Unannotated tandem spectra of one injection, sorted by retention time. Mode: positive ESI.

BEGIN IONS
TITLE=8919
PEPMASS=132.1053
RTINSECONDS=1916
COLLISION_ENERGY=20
86.100 100
END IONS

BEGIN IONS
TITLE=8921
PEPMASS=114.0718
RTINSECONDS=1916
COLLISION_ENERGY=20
114.071 100
70.068 85
END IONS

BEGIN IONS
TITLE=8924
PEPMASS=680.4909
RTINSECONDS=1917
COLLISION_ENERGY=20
663.462 100
664.470 54
607.401 22
665.469 14
END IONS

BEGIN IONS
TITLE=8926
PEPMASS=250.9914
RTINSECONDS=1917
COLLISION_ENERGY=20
223.983 100
241.994 77
196.973 59
250.994 57
END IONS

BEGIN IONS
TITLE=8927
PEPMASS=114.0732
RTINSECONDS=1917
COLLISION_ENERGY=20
70.069 100
114.070 86
END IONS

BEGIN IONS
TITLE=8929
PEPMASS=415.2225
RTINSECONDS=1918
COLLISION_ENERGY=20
119.090 100
135.086 29
END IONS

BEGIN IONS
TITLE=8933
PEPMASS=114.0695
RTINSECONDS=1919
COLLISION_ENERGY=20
114.071 100
70.068 48
END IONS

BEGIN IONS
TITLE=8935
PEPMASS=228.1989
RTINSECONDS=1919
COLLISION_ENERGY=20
95.090 100
81.073 78
109.107 61
END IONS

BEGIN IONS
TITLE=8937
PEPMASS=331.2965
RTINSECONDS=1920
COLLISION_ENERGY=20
91.058 100
149.028 29
END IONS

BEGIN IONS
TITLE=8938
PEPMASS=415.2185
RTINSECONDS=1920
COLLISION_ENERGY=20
119.090 100
END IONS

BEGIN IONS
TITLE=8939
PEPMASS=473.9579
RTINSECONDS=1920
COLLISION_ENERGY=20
473.964 100
464.967 85
END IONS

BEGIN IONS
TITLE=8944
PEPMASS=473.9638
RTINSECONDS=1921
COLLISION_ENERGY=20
473.967 100
464.963 62
END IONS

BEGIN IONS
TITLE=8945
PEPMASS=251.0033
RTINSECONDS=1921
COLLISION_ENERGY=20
223.983 100
241.993 89
196.971 56
END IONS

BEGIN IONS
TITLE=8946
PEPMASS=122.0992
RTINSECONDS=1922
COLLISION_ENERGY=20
122.100 100
END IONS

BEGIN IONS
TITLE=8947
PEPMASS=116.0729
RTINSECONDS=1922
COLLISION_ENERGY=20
72.084 100
70.069 70
END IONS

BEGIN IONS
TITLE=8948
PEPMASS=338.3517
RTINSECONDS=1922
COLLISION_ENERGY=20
338.351 100
END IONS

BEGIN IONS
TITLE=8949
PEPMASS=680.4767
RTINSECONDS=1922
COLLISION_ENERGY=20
663.464 100
664.467 48
607.400 22
END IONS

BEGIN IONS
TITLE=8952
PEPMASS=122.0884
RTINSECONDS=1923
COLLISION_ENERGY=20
122.101 100
END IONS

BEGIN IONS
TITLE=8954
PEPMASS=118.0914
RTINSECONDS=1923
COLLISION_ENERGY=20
72.084 100
END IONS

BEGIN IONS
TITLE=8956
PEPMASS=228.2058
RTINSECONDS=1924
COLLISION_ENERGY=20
95.089 100
81.073 40
83.088 38
109.106 38
67.057 38
END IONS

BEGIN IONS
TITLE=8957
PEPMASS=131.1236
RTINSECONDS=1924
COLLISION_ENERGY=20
86.100 100
END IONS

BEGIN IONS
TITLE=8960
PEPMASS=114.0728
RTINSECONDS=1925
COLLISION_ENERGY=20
114.070 100
END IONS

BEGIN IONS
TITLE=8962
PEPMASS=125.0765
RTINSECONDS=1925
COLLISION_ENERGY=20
125.076 100
END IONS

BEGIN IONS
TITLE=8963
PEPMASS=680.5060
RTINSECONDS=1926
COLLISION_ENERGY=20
663.462 100
664.468 61
607.400 21
665.472 12
END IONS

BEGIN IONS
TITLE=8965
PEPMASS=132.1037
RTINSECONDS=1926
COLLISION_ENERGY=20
86.100 100
END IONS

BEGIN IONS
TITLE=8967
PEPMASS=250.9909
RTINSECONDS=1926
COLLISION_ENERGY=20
241.994 100
223.983 99
196.972 92
250.994 58
END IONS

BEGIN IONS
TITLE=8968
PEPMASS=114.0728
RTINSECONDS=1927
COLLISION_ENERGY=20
114.070 100
70.068 52
END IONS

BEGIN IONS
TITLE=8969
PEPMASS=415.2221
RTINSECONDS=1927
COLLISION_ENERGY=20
119.089 100
END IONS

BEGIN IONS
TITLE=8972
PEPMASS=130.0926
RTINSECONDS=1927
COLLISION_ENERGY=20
86.100 100
END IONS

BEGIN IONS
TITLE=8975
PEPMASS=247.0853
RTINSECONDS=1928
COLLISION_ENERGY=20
246.213 100
END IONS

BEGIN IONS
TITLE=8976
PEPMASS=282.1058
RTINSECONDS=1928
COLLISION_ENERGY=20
282.108 100
73.032 94
END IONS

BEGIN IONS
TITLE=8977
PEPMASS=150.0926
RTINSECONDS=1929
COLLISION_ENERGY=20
150.096 100
END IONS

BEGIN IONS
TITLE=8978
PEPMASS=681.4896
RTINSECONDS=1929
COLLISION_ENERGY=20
663.464 100
664.465 49
607.399 25
665.471 10
END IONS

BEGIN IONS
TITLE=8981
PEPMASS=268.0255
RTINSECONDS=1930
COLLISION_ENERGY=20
250.995 100
223.982 58
241.994 51
251.989 24
END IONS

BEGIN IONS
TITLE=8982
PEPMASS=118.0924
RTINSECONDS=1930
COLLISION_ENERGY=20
72.084 100
END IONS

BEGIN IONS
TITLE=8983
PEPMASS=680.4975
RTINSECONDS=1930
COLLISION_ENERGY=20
663.464 100
664.467 45
607.400 19
665.469 15
608.407 10
END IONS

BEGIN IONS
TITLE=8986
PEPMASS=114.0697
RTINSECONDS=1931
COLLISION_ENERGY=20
70.068 100
114.071 84
END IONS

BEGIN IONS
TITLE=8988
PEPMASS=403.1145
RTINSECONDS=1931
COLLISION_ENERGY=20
385.090 100
109.079 64
END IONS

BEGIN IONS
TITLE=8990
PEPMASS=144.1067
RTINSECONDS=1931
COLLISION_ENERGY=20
98.100 100
END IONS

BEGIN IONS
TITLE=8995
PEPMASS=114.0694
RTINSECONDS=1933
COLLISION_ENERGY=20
114.070 100
70.068 60
END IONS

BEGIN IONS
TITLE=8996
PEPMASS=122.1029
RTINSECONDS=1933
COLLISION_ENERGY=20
122.101 100
END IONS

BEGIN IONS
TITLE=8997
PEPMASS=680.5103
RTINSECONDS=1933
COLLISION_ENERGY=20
663.465 100
664.468 43
607.403 18
665.464 10
END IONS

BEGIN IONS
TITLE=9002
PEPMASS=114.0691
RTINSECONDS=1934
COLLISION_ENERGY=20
114.070 100
70.069 44
END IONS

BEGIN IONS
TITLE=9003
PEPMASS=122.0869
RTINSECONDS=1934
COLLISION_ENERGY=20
122.101 100
END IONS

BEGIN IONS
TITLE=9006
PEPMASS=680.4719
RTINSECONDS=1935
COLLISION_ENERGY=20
663.461 100
664.469 62
665.471 26
607.403 16
608.403 14
END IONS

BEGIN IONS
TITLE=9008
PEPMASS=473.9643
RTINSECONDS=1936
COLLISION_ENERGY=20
473.964 100
464.964 88
END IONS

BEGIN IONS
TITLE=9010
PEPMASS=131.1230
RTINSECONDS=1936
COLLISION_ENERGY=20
86.100 100
131.122 33
END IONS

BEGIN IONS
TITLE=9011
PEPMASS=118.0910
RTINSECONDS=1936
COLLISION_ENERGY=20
72.084 100
END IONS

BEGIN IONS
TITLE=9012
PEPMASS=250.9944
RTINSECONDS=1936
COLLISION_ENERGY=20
223.984 100
241.994 65
196.972 48
250.995 46
END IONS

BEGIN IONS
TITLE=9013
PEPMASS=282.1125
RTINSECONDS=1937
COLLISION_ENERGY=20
73.032 100
END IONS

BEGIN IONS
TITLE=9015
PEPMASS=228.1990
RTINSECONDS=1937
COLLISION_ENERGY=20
95.089 100
109.106 56
67.057 51
END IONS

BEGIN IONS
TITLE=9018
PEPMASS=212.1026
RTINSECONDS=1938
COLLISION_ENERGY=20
212.101 100
END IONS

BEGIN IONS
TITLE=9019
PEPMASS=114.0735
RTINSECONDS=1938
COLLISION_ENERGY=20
114.071 100
70.068 59
END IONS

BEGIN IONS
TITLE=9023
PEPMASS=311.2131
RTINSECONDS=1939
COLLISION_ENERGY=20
91.057 100
149.027 36
END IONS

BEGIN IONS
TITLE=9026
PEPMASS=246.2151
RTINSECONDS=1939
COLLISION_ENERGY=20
246.212 100
END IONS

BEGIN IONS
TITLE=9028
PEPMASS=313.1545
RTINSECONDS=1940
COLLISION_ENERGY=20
91.057 100
311.209 19
149.028 18
END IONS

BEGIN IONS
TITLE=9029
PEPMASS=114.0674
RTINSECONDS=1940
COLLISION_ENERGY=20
114.070 100
70.068 75
END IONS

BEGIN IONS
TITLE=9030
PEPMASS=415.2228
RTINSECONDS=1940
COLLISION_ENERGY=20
119.090 100
END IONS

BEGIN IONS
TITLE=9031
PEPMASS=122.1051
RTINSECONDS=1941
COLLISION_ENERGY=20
122.101 100
END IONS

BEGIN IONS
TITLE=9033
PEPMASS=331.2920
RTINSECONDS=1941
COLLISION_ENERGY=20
91.058 100
149.029 52
329.222 27
END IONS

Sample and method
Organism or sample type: Homo sapiens
Mass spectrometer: Bruker Impact II QqTOF
Sample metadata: clinical group: decompensated NAFLD-related cirrhosis; method: HILIC; SeQuant ZIC-pHILIC Column; Bruker Impact II QqTOF; material: serum; chromatography: HILIC; SeQuant ZIC-pHILIC Column
Dataset: Cirrhosis-related metabolomics study
Accession: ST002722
